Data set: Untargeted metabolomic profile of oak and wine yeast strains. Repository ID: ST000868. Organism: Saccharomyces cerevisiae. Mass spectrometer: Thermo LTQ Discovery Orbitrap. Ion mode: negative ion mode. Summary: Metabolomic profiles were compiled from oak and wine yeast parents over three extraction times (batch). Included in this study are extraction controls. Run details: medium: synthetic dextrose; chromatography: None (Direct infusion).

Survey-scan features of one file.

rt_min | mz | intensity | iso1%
0.18 | 132.997 | 9.4e4 | -
0.18 | 95.014 | 9.1e4 | -
0.18 | 450.903 | 9.0e4 | -
0.18 | 390.790 | 6.8e4 | -
0.18 | 374.816 | 6.0e4 | -
0.18 | 115.041 | 5.8e4 | -
0.18 | 266.959 | 5.8e4 | -
0.18 | 83.014 | 3.8e4 | -
0.19 | 194.937 | 9.4e5 | -
0.19 | 272.056 | 2.6e5 | -
0.19 | 59.014 | 1.9e5 | -
0.19 | 234.879 | 1.3e5 | -
0.19 | 270.840 | 1.2e5 | -
0.19 | 393.085 | 1.2e5 | -
0.19 | 495.043 | 9.0e4 | -
0.19 | 191.020 | 5.8e4 | -
0.19 | 699.525 | 4.3e4 | -
0.19 | 244.013 | 3.3e4 | -
0.19 | 680.364 | 3.1e4 | -
0.19 | 352.225 | 2.8e4 | -
0.19 | 277.024 | 6.5e5 | 6
0.19 | 111.009 | 3.7e5 | -
0.19 | 232.893 | 2.5e5 | -
0.19 | 161.046 | 2.0e5 | -
0.19 | 224.948 | 1.0e5 | -
0.19 | 118.981 | 9.2e4 | -
0.19 | 254.959 | 8.6e4 | -
0.19 | 108.997 | 7.1e4 | -
0.19 | 265.012 | 6.3e4 | -
0.19 | 378.073 | 5.7e4 | -
0.19 | 243.030 | 4.8e4 | -
0.19 | 310.012 | 4.6e4 | -
0.19 | 196.953 | 3.4e4 | -
0.19 | 99.009 | 3.1e4 | -
0.19 | 187.025 | 2.5e4 | -
0.20 | 434.929 | 1.0e5 | -
0.20 | 221.013 | 3.2e4 | -
0.20 | 517.025 | 2.8e4 | -
0.21 | 254.866 | 1.8e5 | -
0.21 | 314.980 | 1.5e5 | -
0.21 | 125.025 | 9.7e4 | -
0.21 | 326.110 | 7.9e4 | -
0.21 | 229.012 | 7.1e4 | -
0.21 | 280.986 | 5.6e4 | -
0.21 | 148.992 | 5.1e4 | -
0.21 | 363.111 | 5.1e4 | -
0.21 | 451.330 | 4.8e4 | -
0.21 | 479.070 | 4.4e4 | -
0.21 | 215.033 | 4.3e4 | -
0.21 | 281.970 | 4.0e4 | -
0.21 | 244.894 | 3.8e4 | -
0.21 | 294.038 | 3.1e4 | -
0.21 | 321.584 | 2.2e4 | -
0.22 | 146.046 | 1.3e6 | 4
0.22 | 174.089 | 4.0e5 | -
0.22 | 277.034 | 3.4e5 | -
0.22 | 306.077 | 3.4e5 | -
0.22 | 102.056 | 3.0e5 | -
0.22 | 132.031 | 2.8e5 | -
0.22 | 134.917 | 1.9e5 | -
0.22 | 127.052 | 1.1e5 | -
0.22 | 206.938 | 9.5e4 | -
0.22 | 292.822 | 9.2e4 | -
0.22 | 321.064 | 8.3e4 | -
0.22 | 194.947 | 7.5e4 | -
0.22 | 383.115 | 7.3e4 | -
0.22 | 335.080 | 6.0e4 | -
0.22 | 157.032 | 6.0e4 | -
0.22 | 303.952 | 5.3e4 | -
0.22 | 129.020 | 4.9e4 | -
0.22 | 302.968 | 4.9e4 | -
0.22 | 319.925 | 4.5e4 | -
0.22 | 280.995 | 4.1e4 | -
0.22 | 154.999 | 3.8e4 | -
0.23 | 145.062 | 1.3e6 | 6
0.23 | 131.083 | 4.9e5 | -
0.23 | 247.064 | 1.7e5 | -
0.23 | 376.945 | 8.5e4 | -
0.23 | 205.053 | 6.8e4 | -
0.23 | 174.078 | 6.3e4 | -
0.23 | 188.057 | 4.8e4 | -
0.23 | 367.106 | 1.8e6 | 14
0.23 | 366.110 | 4.4e5 | -
0.23 | 307.085 | 1.4e5 | -
0.23 | 187.042 | 8.3e4 | -
0.23 | 139.008 | 3.8e4 | -
0.23 | 425.258 | 3.3e4 | -
0.24 | 141.017 | 7.6e4 | -
0.24 | 361.007 | 4.7e4 | -
0.24 | 217.013 | 4.5e4 | -
0.24 | 321.211 | 3.8e4 | -
0.25 | 179.057 | 7.9e5 | 6
0.25 | 325.126 | 3.2e5 | 10
0.25 | 359.120 | 3.2e5 | 14
0.25 | 184.002 | 1.4e5 | -
0.25 | 154.063 | 1.2e5 | -
0.25 | 118.051 | 9.7e4 | -
0.25 | 156.991 | 8.6e4 | -
0.25 | 354.153 | 8.3e4 | -
0.25 | 104.036 | 7.6e4 | -
